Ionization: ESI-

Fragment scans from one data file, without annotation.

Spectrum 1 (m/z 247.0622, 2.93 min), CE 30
BEGIN PEAKS
96.8604=910
96.9575=354
247.0614=999
END PEAKS

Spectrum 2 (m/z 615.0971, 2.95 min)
BEGIN PEAKS
433.2064=693
434.2085=103
615.0989=999
END PEAKS

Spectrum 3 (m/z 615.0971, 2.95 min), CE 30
BEGIN PEAKS
72.5324=604
96.8607=999
END PEAKS

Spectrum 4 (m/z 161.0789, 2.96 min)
BEGIN PEAKS
161.0790=999
END PEAKS

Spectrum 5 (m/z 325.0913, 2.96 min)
BEGIN PEAKS
161.0790=232
162.0819=14
325.0914=999
END PEAKS

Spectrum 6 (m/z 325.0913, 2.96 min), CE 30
BEGIN PEAKS
71.0113=47
119.0473=999
163.0364=67
325.0912=133
END PEAKS

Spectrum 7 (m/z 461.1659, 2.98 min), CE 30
BEGIN PEAKS
96.8567=961
96.8639=999
END PEAKS

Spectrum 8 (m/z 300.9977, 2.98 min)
BEGIN PEAKS
300.9978=999
END PEAKS

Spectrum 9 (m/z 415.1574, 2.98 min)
BEGIN PEAKS
300.9978=999
302.0004=125
END PEAKS

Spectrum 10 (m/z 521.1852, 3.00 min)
BEGIN PEAKS
521.1857=999
END PEAKS

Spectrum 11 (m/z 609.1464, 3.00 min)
BEGIN PEAKS
609.1469=999
END PEAKS

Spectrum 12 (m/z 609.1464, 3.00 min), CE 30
BEGIN PEAKS
72.6983=784
96.8566=670
300.0272=999
END PEAKS

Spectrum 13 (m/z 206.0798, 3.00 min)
BEGIN PEAKS
206.0797=999
END PEAKS

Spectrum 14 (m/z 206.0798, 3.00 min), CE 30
BEGIN PEAKS
96.8569=405
96.8637=244
147.0420=306
164.0685=999
206.0796=256
END PEAKS

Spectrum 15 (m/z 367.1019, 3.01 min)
BEGIN PEAKS
367.1020=999
END PEAKS

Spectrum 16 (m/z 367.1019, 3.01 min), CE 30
BEGIN PEAKS
191.0532=999
END PEAKS

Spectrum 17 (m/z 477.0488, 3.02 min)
BEGIN PEAKS
477.0485=999
END PEAKS

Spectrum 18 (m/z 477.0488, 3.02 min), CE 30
BEGIN PEAKS
96.8597=396
125.0215=291
169.0109=999
300.9976=506
468.0406=299
END PEAKS

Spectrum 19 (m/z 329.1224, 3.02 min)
BEGIN PEAKS
329.1226=999
END PEAKS

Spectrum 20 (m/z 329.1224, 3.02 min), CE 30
BEGIN PEAKS
72.8145=841
96.8623=999
END PEAKS

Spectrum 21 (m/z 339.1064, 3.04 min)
BEGIN PEAKS
339.1067=999
END PEAKS

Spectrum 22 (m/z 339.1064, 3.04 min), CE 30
BEGIN PEAKS
145.0267=999
339.1057=763
END PEAKS

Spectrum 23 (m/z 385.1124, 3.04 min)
BEGIN PEAKS
385.1126=999
END PEAKS

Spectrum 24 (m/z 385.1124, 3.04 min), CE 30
BEGIN PEAKS
267.0689=999
385.1114=515
END PEAKS

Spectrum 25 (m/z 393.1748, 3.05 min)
BEGIN PEAKS
389.1818=87
393.1754=999
END PEAKS

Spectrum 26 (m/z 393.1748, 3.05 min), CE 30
BEGIN PEAKS
96.8603=999
125.0214=406
169.0109=947
241.0340=296
END PEAKS

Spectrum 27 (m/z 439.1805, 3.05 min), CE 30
BEGIN PEAKS
59.0119=340
71.0118=363
89.0216=457
96.8575=243
101.0218=242
393.1728=999
END PEAKS

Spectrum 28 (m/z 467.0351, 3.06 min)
BEGIN PEAKS
377.1807=999
378.1829=135
467.0356=902
END PEAKS

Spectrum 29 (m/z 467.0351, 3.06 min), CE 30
BEGIN PEAKS
96.8589=191
125.0213=195
169.0107=391
391.0279=180
467.0336=999
END PEAKS

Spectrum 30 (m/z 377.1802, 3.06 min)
BEGIN PEAKS
377.1807=999
END PEAKS
